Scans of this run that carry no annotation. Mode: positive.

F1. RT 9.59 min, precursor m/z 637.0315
Ion m/z, Intensity
108.0734, 5010
117.0793, 5718
133.0722, 6709
175.1129, 6748
313.1601, 6953
319.1410, 5493
374.1907, 5420
377.1749, 5703
380.2063, 4766
389.2100, 7852
432.2214, 5981
438.2334, 6768
447.2424, 10000
461.2375, 9102
505.2799, 8262
563.3135, 5942
615.0119, 5684
635.0762, 4934

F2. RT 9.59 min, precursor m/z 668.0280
Ion m/z, Intensity
115.0627, 452
117.0788, 524
133.0705, 651
177.0927, 290
233.1481, 286
359.1957, 296
389.2089, 538
447.2382, 384
497.2601, 274
505.2698, 511
505.7582, 371
621.3482, 387
644.0196, 765
644.3545, 998
644.6943, 718
645.0213, 361
664.8586, 331
668.0272, 10000

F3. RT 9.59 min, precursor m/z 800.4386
Ion m/z, Intensity
117.0795, 228
144.0597, 226
157.1029, 231
175.1150, 433
374.1852, 237
393.1710, 252
447.2469, 207
491.2420, 200
492.2461, 211
505.2742, 315
563.3147, 327
621.3522, 327
746.4053, 217
746.7278, 204
751.7500, 242
752.0833, 307
753.7312, 215
800.4393, 10000

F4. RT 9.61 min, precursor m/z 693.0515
Ion m/z, Intensity
115.0632, 226
117.0791, 154
133.0716, 182
172.0883, 170
177.0931, 183
366.1897, 134
391.1863, 130
435.2075, 165
439.7287, 159
468.7498, 142
477.2536, 147
505.2788, 141
637.3478, 130
644.6866, 169
651.3594, 143
690.0308, 201
691.0215, 159
693.0516, 10000

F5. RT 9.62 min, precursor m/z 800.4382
Ion m/z, Intensity
117.0785, 429
166.0696, 263
175.1132, 485
186.1032, 275
233.1487, 648
389.2091, 688
447.2407, 416
505.2808, 506
563.3123, 437
593.3117, 291
621.3480, 427
679.3931, 274
737.4228, 279
746.0728, 282
751.7448, 285
756.4102, 282
795.4542, 277
800.4391, 10000

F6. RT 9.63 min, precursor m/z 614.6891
Ion m/z, Intensity
115.0637, 144
117.0807, 105
313.1690, 123
331.1777, 138
351.1922, 118
359.1843, 111
371.2059, 113
388.2119, 114
389.2157, 240
391.1881, 102
405.2102, 123
417.2265, 141
417.7258, 150
447.2502, 311
463.2461, 105
505.2859, 154
563.3218, 124
614.6884, 10000

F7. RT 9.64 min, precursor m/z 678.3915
Ion m/z, Intensity
117.0819, 195
133.0750, 204
157.1063, 172
175.1153, 201
255.1310, 145
419.2275, 206
424.2276, 155
432.2179, 167
447.2553, 158
449.2275, 181
453.2522, 213
609.3380, 147
629.6860, 148
675.3735, 342
675.6229, 443
675.8749, 239
676.1268, 246
678.3905, 10000

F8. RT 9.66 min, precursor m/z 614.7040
Ion m/z, Intensity
117.0811, 241
313.1774, 162
331.1882, 285
359.6960, 142
389.2259, 328
405.2202, 217
417.2393, 195
431.2415, 188
446.2605, 230
447.2608, 423
463.2588, 232
475.2717, 208
475.7754, 203
505.3022, 274
521.2945, 146
563.3368, 276
613.0999, 166
614.7032, 10000

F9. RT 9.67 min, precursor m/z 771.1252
Ion m/z, Intensity
99.0738, 183
117.0843, 176
144.0671, 298
157.1124, 141
188.0905, 164
393.1775, 138
405.2229, 139
439.2436, 156
497.2933, 196
520.2886, 175
693.4069, 151
712.4235, 146
716.7471, 232
717.0953, 176
722.0875, 156
722.4393, 193
768.1082, 151
771.1255, 10000

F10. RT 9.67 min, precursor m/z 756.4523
Ion m/z, Intensity
115.0707, 334
157.1171, 200
195.1077, 139
374.2026, 138
417.7362, 142
432.2412, 176
476.2657, 163
505.2837, 153
526.3036, 160
563.3117, 153
702.4175, 147
707.4193, 190
707.7569, 190
708.0938, 194
708.4273, 170
751.1130, 159
754.4272, 145
756.4518, 10000

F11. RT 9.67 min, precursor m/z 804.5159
Ion m/z, Intensity
117.0833, 8667
175.1228, 3987
331.1896, 4695
389.2259, 6450
447.2650, 10000
505.3026, 7744
563.3409, 5933
619.3626, 3840
621.3783, 5850
679.4137, 4053
756.4482, 4531
756.7874, 3713
795.4968, 4119
800.4727, 3250
800.8045, 5410
801.1425, 3884
801.4811, 3286
802.1260, 3367

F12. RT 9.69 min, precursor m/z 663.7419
Ion m/z, Intensity
97.0597, 102
115.0681, 123
117.0857, 173
175.1219, 122
186.1139, 188
313.1823, 132
389.2277, 177
402.2370, 126
405.2221, 107
424.2403, 118
446.2625, 125
447.2675, 139
490.2890, 126
505.3104, 134
579.3377, 132
661.0500, 150
661.3900, 107
663.7404, 10000

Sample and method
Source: Mus musculus
Instrument: maXis
Material: feces
Method: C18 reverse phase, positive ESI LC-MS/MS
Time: day of treatment: d4
Treatment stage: Treatment
Treatment: 2FL in drinking water
